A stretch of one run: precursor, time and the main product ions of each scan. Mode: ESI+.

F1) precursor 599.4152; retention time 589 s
599.4146;100
597.3840;2
597.3116;3
597.2465;2
596.7877;2
596.6151;2
570.3995;1
558.0118;2
543.6923;1
542.4645;1
473.8822;2
457.3659;1
421.2808;3
406.2782;1
400.2995;2
388.2961;1
361.0164;1
360.2631;2
359.2653;2
319.1741;1
282.8261;2
245.1649;2
233.1745;1
218.7679;2
193.0582;1
187.1266;1
186.1190;1
181.1590;1
173.1572;2
166.1122;1
149.0653;1
149.0410;1
147.1053;2
133.0857;2
111.0769;1
101.0687;2

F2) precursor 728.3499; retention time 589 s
728.3500;100
726.4238;16
555.2914;3
496.2296;3
467.8768;3
415.9285;3
415.0329;3
404.2210;3
359.0270;3
337.1387;3
319.1873;3
319.1629;4
310.2846;3
309.2738;3
275.1402;5
249.0791;3
248.1719;3
238.0803;3
237.0834;3
231.1191;3
225.0397;5
219.0758;3
212.1320;3
207.0838;3
149.0719;3
147.1021;3
146.0936;4
133.0911;3
124.0821;9
104.0777;3
103.0745;9

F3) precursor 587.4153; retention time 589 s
587.4141;100
585.3976;17
558.0183;26
535.3846;9
533.3715;27
433.7369;6
413.9724;10
413.3134;22
412.3035;6
411.3006;25
329.2181;11
327.2087;9
317.1934;6
316.1815;6
315.1772;17
313.1977;6
301.1834;7
287.1726;9
273.1598;7
271.1431;27
263.2300;8
259.1425;8
247.2050;6
245.2271;11
245.1258;8
231.1146;8
217.0964;10
175.0530;7
163.1475;7
149.0720;15
147.0547;6
134.0461;6
133.0765;7
124.0962;7
123.0813;25
86.0959;7

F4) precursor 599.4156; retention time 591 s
599.4158;100
597.5322;5
597.4386;2
597.3312;2
597.2515;7
582.4570;2
545.4091;1
530.2859;1
523.3805;2
516.4094;1
513.3282;1
509.3450;2
485.4340;1
421.3021;2
404.4130;2
360.2689;2
359.8615;2
359.2678;3
342.1549;1
341.1920;2
334.2935;3
333.2928;2
309.6717;2
283.1774;2
246.1528;2
219.1753;1
219.1563;2
213.1671;2
205.1339;1
203.1852;2
173.1494;1
127.0725;2
123.0957;1
108.0656;1
106.0639;2
95.0837;1

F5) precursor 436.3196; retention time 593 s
436.3190;100
434.7732;5
434.3499;8
434.2333;5
421.3434;5
420.2299;7
419.1710;5
417.3575;5
401.3127;5
380.2608;5
357.2566;6
352.1605;6
343.3515;6
331.2983;6
328.2619;5
308.1659;6
293.0925;5
272.1594;8
255.1645;5
251.0526;5
249.2257;6
229.1033;6
228.1143;6
211.0795;5
204.0989;6
199.1501;6
198.0182;5
194.0765;5
185.1251;6
170.1152;6
166.1657;7
163.1223;6
149.1369;7
149.0690;5
119.0902;7
101.0608;7

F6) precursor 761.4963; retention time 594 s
761.4954;100
759.8510;3
759.6771;3
758.8411;7
758.3757;6
757.7086;3
702.9343;4
698.3243;3
557.6479;3
532.6890;3
517.3339;3
475.7984;3
468.3169;3
389.2106;4
363.2014;5
349.1876;3
319.1732;3
311.2910;3
301.1635;3
299.0569;4
297.1951;4
237.0752;7
215.1432;3
208.1152;3
203.1346;3
175.0833;3
173.0965;5
151.0917;5
149.0721;4
147.1263;3
147.0462;5
124.0823;9
107.0884;3
103.0768;12
102.0683;3
77.0057;3

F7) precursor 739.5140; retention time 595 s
737.8134;14
737.4891;13
737.3271;19
736.3359;12
716.3549;9
685.3086;9
477.2738;13
476.2734;36
475.2710;100
451.2526;11
420.2104;10
419.2008;15
413.3208;9
407.2241;9
387.3368;43
380.2404;10
352.8927;8
327.2053;20
299.0556;8
297.1313;19
275.1465;11
272.1499;11
271.1439;38
231.1213;8
195.1140;12
153.0832;10
151.0848;8
150.0710;10
149.0714;16
149.0425;13
133.0837;11
124.0856;23
123.0912;73
117.0872;8
103.0751;21
97.1089;8

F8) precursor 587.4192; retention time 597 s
587.4197;100
413.3167;1
389.3071;1
327.3375;1
315.2054;1
123.0793;1

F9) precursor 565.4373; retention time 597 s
510.3762;5
509.3725;16
389.3085;4
388.3050;31
387.3014;100
151.0878;5
149.0718;22
123.0814;21

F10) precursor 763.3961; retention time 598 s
763.4056;13
761.4996;100
759.3843;6
729.3191;6
722.3184;7
709.3351;10
584.3356;8
497.2116;6
495.2794;6
431.0807;8
407.2203;8
363.1981;7
349.1898;12
297.1910;7
281.0498;9
251.1150;7
239.0981;11
237.0826;7
235.1551;7
226.0451;11
225.0486;14
217.1271;6
207.0914;8
193.0729;9
191.0745;7
189.0946;8
159.1019;10
151.0853;21
148.1079;7
147.1029;26
133.0852;10
129.0702;13
117.0910;7
115.0745;9
104.0783;10
103.0753;47

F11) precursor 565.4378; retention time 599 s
563.4556;4
510.3752;3
509.3730;16
388.3057;25
387.3019;100
151.0880;4
149.0725;14
123.0809;20

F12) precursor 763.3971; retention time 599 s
761.4990;52
760.3762;21
671.3325;18
539.3026;15
495.2780;27
477.2685;17
451.2554;17
407.2242;27
389.2119;13
363.2029;18
355.0807;19
331.1881;14
326.0792;14
299.0602;29
249.0788;18
239.1325;16
239.0995;22
237.0830;20
225.0438;30
221.0885;18
195.1139;31
191.1289;17
191.0763;13
173.0986;50
172.0944;15
151.0857;41
149.0453;26
148.1095;18
147.1027;80
147.0673;18
147.0492;29
145.0707;15
133.0856;16
131.0677;16
129.0733;26
103.0764;100

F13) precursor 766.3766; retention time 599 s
766.3745;100
764.8754;4
764.4086;8
759.9828;4
716.3665;4
713.0680;4
539.3054;10
495.2844;7
451.2524;5
447.3073;4
363.1931;4
356.0760;4
355.0975;4
345.1875;7
331.1710;5
323.1079;4
291.2286;4
238.9433;4
231.1174;4
221.0879;6
207.0352;4
191.1270;6
173.1001;10
159.0975;5
151.0871;14
149.0433;5
147.1030;13
119.0181;4
104.0795;6
103.0758;28
102.0651;4

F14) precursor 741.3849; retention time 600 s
739.3640;14
739.0404;15
738.6938;15
738.3679;21
715.3612;9
643.2495;10
477.2661;14
451.2503;12
433.2381;12
389.2202;13
383.0675;9
281.0511;12
250.0850;11
249.0812;17
239.0958;18
225.0458;12
221.0839;11
210.1096;9
207.0381;10
173.0995;16
167.0562;16
159.1023;15
152.0872;11
151.0848;21
151.0431;13
150.0464;9
149.0452;23
148.0502;11
147.1025;32
147.0476;30
146.0678;9
133.0861;23
129.0708;9
123.0926;9
104.0766;9
103.0752;100

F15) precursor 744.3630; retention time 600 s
744.3611;100
742.8624;5
741.3898;3
724.3419;3
701.3314;3
670.4565;3
539.3126;3
407.2286;3
390.2137;3
299.0634;5
287.1452;3
282.0601;3
281.0568;4
275.1444;3
250.0742;3
243.1231;3
237.0783;3
235.1572;3
232.1324;3
225.0462;4
221.0887;3
173.1005;6
151.0861;5
149.0454;5
147.1030;5
129.0717;4
117.0947;3
117.0742;3
103.0771;13
103.0278;3

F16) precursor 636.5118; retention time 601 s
593.4603;4
592.4625;8
591.4532;28
537.4012;5
536.3949;25
535.3892;43
417.0357;3
415.3238;6
414.3209;23
413.3182;100
381.2175;3
373.3012;4
371.2681;4
329.2291;7
315.2068;9
302.0699;4
301.1884;7
287.1739;11
273.1643;4
271.1450;13
259.1451;5
245.1263;4
231.1118;6
203.0812;4
182.1038;3
175.0503;5
165.1671;3
163.1540;4
160.0931;4
149.0726;6
147.0485;3
123.0826;17
103.0761;9
97.0997;3
83.0814;4
81.0731;5

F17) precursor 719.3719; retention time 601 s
717.3732;9
701.3207;9
535.3845;12
495.2823;10
451.2542;10
433.2414;10
429.0917;11
407.2258;9
359.0304;14
345.1857;10
299.0615;12
285.0130;9
281.0509;11
251.0600;13
239.0990;11
235.1554;13
232.1219;9
225.0458;15
223.0787;9
221.0863;11
195.1134;19
195.0512;9
191.0750;9
175.0626;11
173.0973;11
151.0869;11
149.0476;18
147.1026;36
147.0477;20
145.0710;13
133.0860;11
129.0763;17
125.0769;10
124.0882;13
103.0762;100
103.0230;9

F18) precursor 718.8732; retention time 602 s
715.3566;17
685.3635;13
671.3293;20
553.2880;12
539.3090;12
521.2944;12
495.2809;12
477.2673;13
433.2366;12
407.2311;18
389.2198;17
359.0300;22
357.0692;13
356.0760;14
355.0752;19
281.0547;12
237.0811;11
232.1259;13
225.0439;14
221.0845;18
217.1305;11
191.1288;12
189.0971;13
173.1003;18
167.0591;12
151.0884;24
149.0462;15
147.1031;66
147.0687;15
147.0495;18
145.0697;12
133.0871;17
129.0713;12
125.0742;12
124.0888;24
103.0760;100

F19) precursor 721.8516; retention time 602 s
721.8511;100
720.0059;2
719.8949;2
719.8626;2
716.3605;2
657.2803;2
539.3085;2
495.2801;3
451.2530;2
433.2392;2
359.0314;2
325.0768;2
319.1875;3
239.0951;2
237.0804;3
235.1577;3
225.0455;4
222.0892;2
221.0903;2
217.1236;2
195.1110;2
173.0970;4
151.0862;3
149.0470;5
148.0453;2
147.1024;8
146.0971;2
133.0888;3
124.0817;2
103.0758;16

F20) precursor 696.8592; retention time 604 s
694.3401;19
613.4323;18
597.3111;21
433.2413;26
407.2231;26
389.2214;24
359.0309;22
355.0714;20
345.1934;21
299.0595;24
275.1533;20
268.1395;18
239.0978;49
237.0828;32
235.1571;17
225.0471;45
221.0862;23
210.1114;26
207.0376;19
191.1288;20
191.0764;18
177.0396;22
175.0644;28
151.0870;30
151.0291;20
149.0473;70
147.1034;58
147.0488;24
134.0684;19
133.0681;23
103.0769;100

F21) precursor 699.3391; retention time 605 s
699.3375;100
697.4408;2
673.2369;3
641.3392;2
433.2435;2
407.2267;2
389.2240;3
363.2031;2
359.0311;2
343.0165;2
301.1604;2
299.0623;2
251.0604;2
239.0998;7
237.0822;4
225.0435;4
222.0872;4
221.0861;3
207.0874;3
191.0778;2
188.0957;2
177.1139;3
167.0574;2
159.1068;2
151.0843;5
149.0481;3
147.1035;6
147.0660;4
103.0764;14

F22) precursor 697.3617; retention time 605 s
695.3453;16
694.6683;16
694.0068;11
627.3096;13
613.4333;15
451.2598;11
433.2357;14
407.2317;20
390.2240;11
389.2191;21
363.2025;20
355.0715;26
341.0195;13
285.0099;15
281.0507;11
239.0985;23
225.0473;24
221.0868;34
207.0350;15
195.1178;13
191.1316;16
167.0562;13
163.0634;15
151.0875;17
149.0477;24
147.1034;43
147.0633;16
147.0534;16
133.0867;13
129.0721;15
103.0767;100

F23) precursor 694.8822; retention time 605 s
644.2419;13
627.3063;19
599.2114;17
495.2918;15
430.0911;15
407.2270;14
363.2029;14
359.0347;17
357.0756;13
355.0757;23
345.1910;19
305.1704;12
299.0630;20
281.1061;14
275.1494;12
249.0765;28
239.0958;39
237.0828;13
225.0467;27
221.0878;32
207.0361;15
195.1131;24
191.1283;18
189.0963;14
173.1013;18
151.0852;12
149.0464;32
147.1032;48
147.0501;27
133.0875;17
133.0690;12
124.0846;12
117.0924;21
103.0763;100
102.0790;14
101.0729;14

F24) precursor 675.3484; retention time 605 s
673.3057;21
673.2431;13
671.3260;17
435.2486;14
363.1999;16
359.0350;20
341.0208;13
301.1689;18
300.0695;13
299.0670;33
281.0563;15
268.1402;30
262.1249;13
246.1294;15
240.0976;19
239.0965;26
225.0454;35
221.0880;31
191.1265;14
189.0962;20
167.0588;18
151.0401;13
149.0460;65
147.1051;24
147.0500;30
145.0672;14
129.0709;14
103.0767;100

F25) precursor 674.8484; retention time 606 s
671.3214;18
671.3030;14
435.2439;10
363.2006;11
359.0345;11
355.0730;11
345.1971;10
299.0661;15
251.1146;9
249.0804;9
240.0964;9
239.0954;16
237.0818;26
226.0455;9
225.0474;26
221.0888;21
177.1021;10
173.1004;17
167.0579;9
163.0651;12
149.0471;25
147.1030;27
147.0493;23
145.0680;9
133.0877;15
103.0765;100

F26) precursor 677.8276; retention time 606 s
677.8256;100
675.3469;2
674.2347;2
661.8900;2
644.2486;2
643.2447;3
597.3128;2
553.2891;3
407.2297;3
389.2194;2
363.1983;2
343.0316;2
341.0176;2
281.0545;3
243.1238;2
239.0951;6
226.0453;2
225.0445;3
223.0824;2
222.0901;2
221.0866;5
207.0892;2
167.0553;2
163.0633;2
151.0925;2
150.0542;2
149.0466;7
147.1034;5
147.0668;2
104.0856;2
103.0762;10
101.0755;2

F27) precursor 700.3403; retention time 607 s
700.3403;100
698.4446;3
672.3323;3
642.3455;3
628.2975;3
627.3211;3
598.3372;3
495.2889;3
433.2403;6
407.2326;3
359.0333;4
299.0658;4
239.0995;5
223.0859;4
222.0887;5
210.1106;3
199.0944;3
195.1136;3
193.1003;3
173.1017;3
167.0573;4
151.0869;5
151.0264;4
149.0478;8
147.1046;6
147.0676;3
129.0733;4
124.0870;3
103.0758;18

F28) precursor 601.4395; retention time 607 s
601.4396;100
599.4562;3
599.3478;2
599.1268;1
582.5079;1
558.0280;1
539.3064;1
526.4267;1
459.2279;2
431.3363;1
431.2166;2
429.1753;1
414.9859;1
372.2244;1
363.2611;2
359.0294;1
325.0858;1
315.2284;1
297.2003;1
292.2288;1
268.1173;1
266.1481;1
259.1498;1
247.2115;1
213.1902;1
193.0969;2
189.1171;1
175.1063;1
175.0195;1
166.1421;1
159.1068;1
149.0744;1
142.1119;1
139.0849;1
137.1363;1
103.0734;1

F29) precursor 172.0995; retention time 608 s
170.0991;24
169.0901;8
168.0905;5
167.0764;6
158.0878;7
157.0970;7
156.0745;8
155.0713;7
154.0814;5
153.0690;16
152.0654;28
150.0484;7
146.0809;6
145.0837;10
144.0836;6
142.0788;7
141.0758;6
133.0761;6
132.0806;8
131.0746;7
130.1634;6
130.0717;15
118.0622;6
117.0598;8
112.0832;7
111.0513;7
110.8837;6
108.0671;7
106.0634;7
94.0629;12
93.0590;100
92.9893;12
92.0503;10
91.0535;6
87.0469;14
65.9476;6

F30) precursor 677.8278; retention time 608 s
677.8276;100
673.2596;2
663.3751;2
598.2441;2
479.2825;2
477.2741;2
407.2346;2
360.0317;3
345.1869;2
319.1752;2
299.0654;2
239.0968;5
237.0807;2
225.0457;4
221.0892;3
173.1001;4
167.0560;7
163.0649;2
151.0821;2
151.0427;2
149.0475;4
147.1020;7
147.0613;4
147.0548;4
103.0773;10

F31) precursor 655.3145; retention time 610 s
655.3135;100
643.2539;2
627.3082;2
597.3214;2
597.2475;2
584.2943;2
583.2717;2
407.2342;4
320.1790;2
301.1664;3
299.0635;3
257.1404;2
241.0877;2
239.0983;4
237.0862;2
225.0474;3
221.0890;5
207.0325;2
168.0591;3
167.0569;2
149.0484;6
147.1040;4
147.0693;2
103.0784;5

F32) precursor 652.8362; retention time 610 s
643.2535;25
627.3114;16
522.3909;22
419.2423;18
414.3264;19
413.3196;34
407.2314;17
389.2168;18
363.2024;17
319.1778;17
299.0632;19
275.1563;20
263.1142;14
239.0992;42
237.0834;14
225.0456;37
222.0872;26
221.0872;29
208.0395;15
191.0720;16
189.0962;13
167.0588;32
149.0466;59
148.0724;19
147.1047;20
147.0667;28
124.0890;15
103.0772;100

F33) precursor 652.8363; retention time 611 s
642.2676;15
641.2680;18
628.3173;19
627.3192;23
599.2217;16
597.3085;15
583.2853;14
433.2402;13
413.3218;27
389.2214;19
363.2078;21
359.0340;13
341.0252;17
299.0636;16
249.0812;21
240.0983;14
239.0989;35
237.0848;23
233.1224;14
225.0454;28
221.0865;32
207.0372;20
191.0775;18
167.0568;32
151.0878;18
149.0454;44
147.1068;21
147.0682;25
147.0489;29
133.0862;18
104.0785;18
103.0773;100

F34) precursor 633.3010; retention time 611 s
633.3013;100
630.4865;3
597.2361;3
555.1948;2
521.3748;3
413.3237;6
391.2096;2
389.2163;3
364.2075;3
363.2105;3
319.1751;3
239.0981;8
225.0458;6
223.0884;3
221.0861;3
220.1764;2
219.1774;2
199.0980;2
167.0589;2
163.0650;3
149.0792;2
149.0481;7
147.0698;3
104.0846;3
103.0763;7

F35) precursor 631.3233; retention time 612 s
629.4612;36
597.3199;33
597.2410;29
407.2347;37
389.2128;47
363.2016;36
355.0829;30
345.1948;49
285.0206;29
275.1478;30
249.0824;44
246.1324;49
240.0999;48
239.1003;62
237.0798;30
233.1337;34
225.0467;67
222.0863;31
221.0886;66
210.1117;29
207.0313;49
177.0374;29
169.0380;30
167.0600;39
149.0467;50
147.1064;50
124.0868;30
103.0781;100

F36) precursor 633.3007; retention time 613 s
633.2983;100
631.5037;8
630.4927;9
627.3077;3
598.2450;3
597.3168;3
597.2395;2
583.2841;3
433.2500;4
407.2293;4
363.2033;3
319.1748;3
241.0960;2
240.0940;3
239.0998;5
237.0811;3
225.0450;6
221.0875;6
219.1775;3
167.0587;2
149.0466;8
147.0665;4
147.0476;3
103.0771;9

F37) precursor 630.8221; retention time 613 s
629.2268;21
628.4557;68
627.4540;78
627.3112;32
597.3160;24
583.2974;27
569.2355;21
532.4211;34
430.0835;20
429.0930;28
359.0328;30
319.1754;33
299.0688;30
241.0936;21
239.0972;68
237.0847;40
235.1493;20
225.0453;62
221.0864;43
219.1755;32
207.0949;20
191.0756;36
163.0648;22
149.0471;90
147.1024;53
147.0672;30
103.0771;100

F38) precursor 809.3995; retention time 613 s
809.3969;100
807.7474;4
807.4179;4
807.0900;3
806.7243;4
806.3487;4
805.3353;3
788.3658;4
773.3524;4
745.3607;3
727.3530;3
685.3159;3
525.3056;3
390.0000;3
355.0750;3
319.1770;7
312.1009;3
295.1400;3
281.1109;3
275.1469;3
255.0885;3
249.0829;3
237.0790;5
207.0862;4
187.1049;3
175.0602;3
149.1049;4
147.1053;9
147.0533;3
123.0920;3
103.0758;21

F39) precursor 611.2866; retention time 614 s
611.2855;100
609.4990;4
600.2291;3
599.2287;4
597.2433;4
415.3294;10
413.3230;6
407.2261;3
319.1704;4
239.0969;11
237.0823;4
225.0425;4
223.0884;3
222.0980;4
221.0881;10
167.0552;4
163.0634;3
149.0465;8
147.0663;5
115.0763;4
103.0752;7

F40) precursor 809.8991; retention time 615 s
809.8994;100
808.0663;8
807.7477;7
807.4084;11
807.0731;8
806.3760;3
802.6308;4
792.7368;3
792.3897;3
773.8461;4
758.4485;5
741.4192;3
715.3657;4
657.2947;4
646.2350;4
451.2544;4
408.2317;5
358.2464;4
319.1749;6
291.2407;3
239.0903;4
237.0826;3
225.0423;5
147.1012;3
133.0577;4
104.0798;4
103.0771;16

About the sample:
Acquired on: maXis
Run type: blank
Method: C18 reversed phase, positive mode, LC-MS/MS, maXis Impact
Study: Swab background analysis of catchall buccal swabs
Accession: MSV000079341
